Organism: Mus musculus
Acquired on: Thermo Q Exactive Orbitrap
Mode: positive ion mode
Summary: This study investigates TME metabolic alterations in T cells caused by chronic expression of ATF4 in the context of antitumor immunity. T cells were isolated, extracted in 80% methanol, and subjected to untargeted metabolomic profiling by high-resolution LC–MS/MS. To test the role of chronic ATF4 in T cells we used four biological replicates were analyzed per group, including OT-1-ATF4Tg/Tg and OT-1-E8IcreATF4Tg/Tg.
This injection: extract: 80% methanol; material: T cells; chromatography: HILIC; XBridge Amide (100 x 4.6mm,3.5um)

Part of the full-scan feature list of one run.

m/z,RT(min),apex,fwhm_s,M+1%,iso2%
758.567,3.71,2.1e7,7,45,-
746.604,3.71,1.2e7,10,45,12
718.573,3.71,5.1e6,8,47,-
81.045,3.71,3.0e6,5,-,-
746.568,3.71,2.7e6,10,44,16
724.527,3.71,2.0e6,8,42,17
814.630,3.71,1.3e6,12,59,-
774.597,3.71,1.2e6,8,44,10
756.552,3.71,1.2e6,8,46,-
84.620,3.71,1.1e6,8,-,-
84.285,3.71,8.5e5,7,-,-
798.538,3.71,6.8e5,7,46,-
766.536,3.71,6.2e5,8,53,-
792.552,3.71,5.9e5,7,23,-
84.619,3.71,5.7e5,8,-,-
732.553,3.74,3.7e7,7,45,-
788.613,3.74,1.1e7,10,44,11
314.342,3.74,4.8e6,8,21,-
730.537,3.74,3.4e6,8,44,-
720.587,3.74,2.2e6,8,40,14
81.394,3.74,1.5e6,7,-,-
768.551,3.74,1.4e6,8,51,21
416.228,3.74,1.4e6,8,27,-
84.507,3.74,1.2e6,10,-,-
752.556,3.74,1.0e6,10,63,22
81.393,3.74,7.7e5,7,-,-
740.521,3.74,6.7e5,8,37,-
81.505,3.74,6.4e5,7,-,-
706.537,3.76,1.4e7,7,42,10
704.521,3.76,5.3e6,7,40,-
678.506,3.76,3.3e6,8,37,9
692.557,3.76,1.8e6,8,44,-
774.634,3.76,1.5e6,12,57,14
702.542,3.76,1.1e6,8,47,-
744.553,3.76,1.0e6,10,50,-
720.551,3.76,7.1e5,8,48,-
718.537,3.79,1.5e6,10,41,-
286.310,3.79,1.4e6,7,19,-
284.331,3.82,1.4e7,7,20,-
340.394,3.82,5.8e6,5,27,-
